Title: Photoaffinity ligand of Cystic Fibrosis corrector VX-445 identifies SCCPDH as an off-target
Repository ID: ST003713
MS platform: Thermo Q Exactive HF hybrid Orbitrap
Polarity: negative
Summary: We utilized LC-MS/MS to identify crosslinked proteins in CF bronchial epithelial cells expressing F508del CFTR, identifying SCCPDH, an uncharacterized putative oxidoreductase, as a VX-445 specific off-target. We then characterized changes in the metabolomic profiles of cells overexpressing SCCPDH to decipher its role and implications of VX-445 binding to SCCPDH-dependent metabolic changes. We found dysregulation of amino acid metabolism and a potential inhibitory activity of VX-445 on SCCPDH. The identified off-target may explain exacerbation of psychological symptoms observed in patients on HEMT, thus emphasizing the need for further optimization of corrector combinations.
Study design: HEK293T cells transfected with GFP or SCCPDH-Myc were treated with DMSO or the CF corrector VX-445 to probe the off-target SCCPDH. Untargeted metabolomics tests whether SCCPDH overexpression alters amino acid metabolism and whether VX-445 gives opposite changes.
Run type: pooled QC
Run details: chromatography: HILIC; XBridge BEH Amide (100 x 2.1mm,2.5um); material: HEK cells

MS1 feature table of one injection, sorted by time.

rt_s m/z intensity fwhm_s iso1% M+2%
75 579.068 2.7e4 4 - -
75 413.025 2.7e4 6 - -
75 288.992 2.7e4 9 - -
75 170.028 2.7e4 3 - -
75 495.048 2.5e4 4 - -
75 466.997 2.4e4 15 - -
75 449.024 2.4e4 18 - -
75 226.007 2.4e4 3 - -
75 469.012 2.2e4 7 - -
75 408.993 2.2e4 13 - -
75 485.025 2.2e4 8 - -
75 269.006 2.2e4 42 - -
75 354.984 2.2e4 9 - -
75 475.022 2.2e4 8 - -
75 563.016 2.1e4 3 - -
75 461.025 2.1e4 8 - -
75 493.013 2.1e4 7 - -
75 483.046 1.9e4 8 - -
75 433.031 1.9e4 5 - -
75 224.999 1.9e4 7 - -
75 363.028 1.9e4 6 - -
75 285.017 1.9e4 8 - -
75 489.019 1.8e4 6 - -
75 561.039 1.8e4 6 - -
75 439.021 1.8e4 7 - -
75 553.034 1.7e4 4 - -
75 553.251 1.7e4 4 - -
75 511.022 1.7e4 9 - -
75 571.044 1.6e4 2 - -
76 225.007 1.4e5 5 - -
76 285.065 9.3e4 5 - -
76 391.002 4.9e4 62 - -
76 951.237 3.8e4 4 - -
76 497.026 3.7e4 12 - -
76 381.019 3.5e4 12 - -
76 469.030 3.4e4 7 - -
76 309.174 3.4e4 2 - -
76 421.031 3.1e4 3 - -
76 481.013 3.0e4 7 - -
76 528.071 3.0e4 3 - -
76 513.019 2.8e4 7 - -
76 479.016 2.8e4 16 - -
76 467.015 2.5e4 9 - -
76 329.005 2.3e4 20 - -
76 491.016 2.2e4 6 - -
76 344.999 2.2e4 8 - -
76 191.013 2.2e4 19 - -
76 319.019 2.2e4 8 - -
76 346.996 2.1e4 73 - -
76 465.000 2.0e4 8 - -
76 405.000 2.0e4 6 - -
76 569.025 1.9e4 6 - -
76 602.090 1.9e4 4 - -
76 385.030 1.9e4 37 - -
76 377.024 1.9e4 6 - -
76 479.034 1.9e4 7 - -
76 132.990 1.8e4 18 - -
76 487.002 1.8e4 2 - -
76 283.264 1.7e4 3 - -
76 441.019 1.6e4 7 - -
76 298.047 8.8e4 4 - -
76 299.043 5.6e4 4 - -
76 367.003 3.9e4 67 - -
76 389.006 3.6e4 55 - -
76 371.015 3.5e4 82 - -
76 451.003 3.4e4 52 - -
76 415.021 3.2e4 8 - -
76 417.018 3.0e4 52 - -
76 167.836 2.8e4 2 - -
76 495.029 2.8e4 13 - -
76 403.002 2.7e4 60 - -
76 399.027 2.6e4 7 - -
76 523.061 2.5e4 4 - -
76 437.006 2.5e4 9 - -
76 501.054 2.4e4 3 - -
76 499.004 2.0e4 8 - -
76 429.037 2.0e4 20 - -
76 503.016 2.0e4 7 - -
76 343.002 1.9e4 71 - -
76 489.000 1.9e4 2 - -
76 277.010 1.9e4 6 - -
76 531.009 1.8e4 8 - -
76 398.990 1.8e4 9 - -
76 379.020 1.7e4 8 - -
76 253.011 1.6e4 9 - -
76 315.058 8.0e4 5 - -
76 405.017 4.7e4 11 - -
76 383.015 4.0e4 10 - -
76 418.997 3.8e4 17 - -
76 451.022 3.3e4 13 - -
76 435.009 3.3e4 8 - -
76 537.019 2.7e4 7 - -
76 403.021 2.6e4 45 - -
76 313.239 2.5e4 2 - -
76 316.058 2.4e4 1 - -
76 523.002 2.3e4 7 - -
76 479.214 2.1e4 3 - -
76 545.026 2.0e4 7 - -
76 434.013 1.8e4 3 - -
76 454.997 1.7e4 7 - -
